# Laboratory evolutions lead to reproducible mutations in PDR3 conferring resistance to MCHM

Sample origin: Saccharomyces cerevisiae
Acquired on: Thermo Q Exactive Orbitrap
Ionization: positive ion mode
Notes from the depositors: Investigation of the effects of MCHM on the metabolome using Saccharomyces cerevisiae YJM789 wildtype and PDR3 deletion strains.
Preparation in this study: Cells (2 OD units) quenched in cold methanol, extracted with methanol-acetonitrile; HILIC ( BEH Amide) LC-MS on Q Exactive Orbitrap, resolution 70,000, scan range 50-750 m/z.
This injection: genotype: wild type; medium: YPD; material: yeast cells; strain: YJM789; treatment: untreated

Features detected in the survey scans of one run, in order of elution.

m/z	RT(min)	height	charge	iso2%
169.086	3.75	7.6e4	-	-
90.009	3.77	3.9e5	-	-
503.563	3.77	2.2e5	3	-
211.128	3.77	1.7e5	-	-
100.076	3.77	9.9e4	-	-
341.267	3.77	8.0e4	-	-
190.993	3.78	6.6e5	-	-
197.993	3.78	5.4e5	-	-
246.398	3.78	2.5e5	-	-
161.003	3.78	1.3e5	-	-
115.527	3.78	1.3e5	-	-
137.987	3.78	1.1e5	-	-
282.998	3.78	1.0e5	-	-
146.519	3.78	1.0e5	-	-
156.508	3.78	9.3e4	-	-
170.470	3.78	8.8e4	-	-
233.175	3.79	1.5e6	1	-
261.170	3.79	1.4e6	-	-
328.195	3.79	2.2e5	3	-
246.649	3.79	2.0e5	-	-
61.034	3.79	1.7e5	-	-
204.025	3.79	1.4e5	-	-
555.608	3.79	1.4e5	-	-
118.522	3.79	9.7e4	-	-
117.028	3.79	9.7e4	-	-
166.983	3.79	9.5e4	-	-
171.035	3.81	7.7e5	-	-
218.994	3.81	5.3e5	-	-
213.149	3.81	4.6e5	-	-
117.025	3.81	1.9e5	-	-
251.950	3.81	1.7e5	-	-
61.047	3.81	1.6e5	-	-
205.962	3.81	1.4e5	-	-
282.911	3.81	9.3e4	-	-
297.241	3.81	8.1e4	-	-
172.988	3.81	8.0e4	-	-
167.999	3.82	2.1e6	1	14
137.038	3.82	8.5e5	-	-
165.983	3.82	7.2e5	-	-
219.970	3.82	5.4e5	-	-
126.972	3.82	3.7e5	-	-
162.046	3.82	3.4e5	-	-
248.186	3.82	1.2e5	-	-
115.522	3.82	1.1e5	-	-
193.999	3.82	9.7e4	-	-
164.995	3.82	8.5e4	-	-
124.957	3.82	8.5e4	-	-
116.525	3.83	1.8e6	-	-
125.530	3.83	1.6e6	-	-
199.030	3.83	1.2e6	-	-
181.978	3.83	5.2e5	-	-
273.949	3.83	4.7e5	-	-
140.951	3.83	3.8e5	-	-
306.191	3.83	3.0e5	-	-
251.960	3.83	2.8e5	-	-
168.999	3.83	2.3e5	-	-
193.007	3.83	2.2e5	-	-
126.030	3.83	2.1e5	-	-
102.014	3.83	2.1e5	-	-
166.955	3.83	1.8e5	-	-
117.027	3.83	1.5e5	-	-
124.533	3.83	1.5e5	-	-
179.015	3.83	1.1e5	-	-
96.012	3.83	1.0e5	-	-
143.040	3.85	2.3e6	-	-
112.018	3.85	2.3e6	-	-
227.983	3.85	1.1e6	-	-
90.009	3.85	3.8e5	-	-
130.967	3.85	3.4e5	-	-
156.966	3.85	2.4e5	-	-
153.011	3.85	1.8e5	-	-
193.989	3.85	1.6e5	-	-
270.954	3.85	1.4e5	-	-
311.147	3.85	1.3e5	-	-
161.495	3.85	1.3e5	-	-
166.004	3.85	1.1e5	-	-
122.082	3.85	1.1e5	-	-
157.006	3.85	1.0e5	-	-
98.009	3.85	9.5e4	-	-
72.938	3.85	9.4e4	-	-
166.530	3.85	8.7e4	-	-
247.965	3.85	8.3e4	-	-
111.036	3.85	7.7e4	-	-
260.996	3.86	4.6e5	-	-
248.148	3.86	2.1e5	-	-
90.092	3.86	1.9e5	-	-
190.999	3.86	1.6e5	-	-
197.012	3.86	1.3e5	-	-
194.022	3.86	1.2e5	-	-
125.083	3.86	1.2e5	-	-
409.889	3.86	1.2e5	-	-
147.971	3.86	1.1e5	-	-
380.887	3.86	1.1e5	-	-
217.999	3.86	1.1e5	-	-
202.995	3.86	1.0e5	-	-
182.994	3.86	1.0e5	-	-
287.889	3.86	8.3e4	-	-
346.962	3.86	7.9e4	-	-
144.982	3.87	1.6e6	1	-
83.072	3.87	2.5e5	-	-
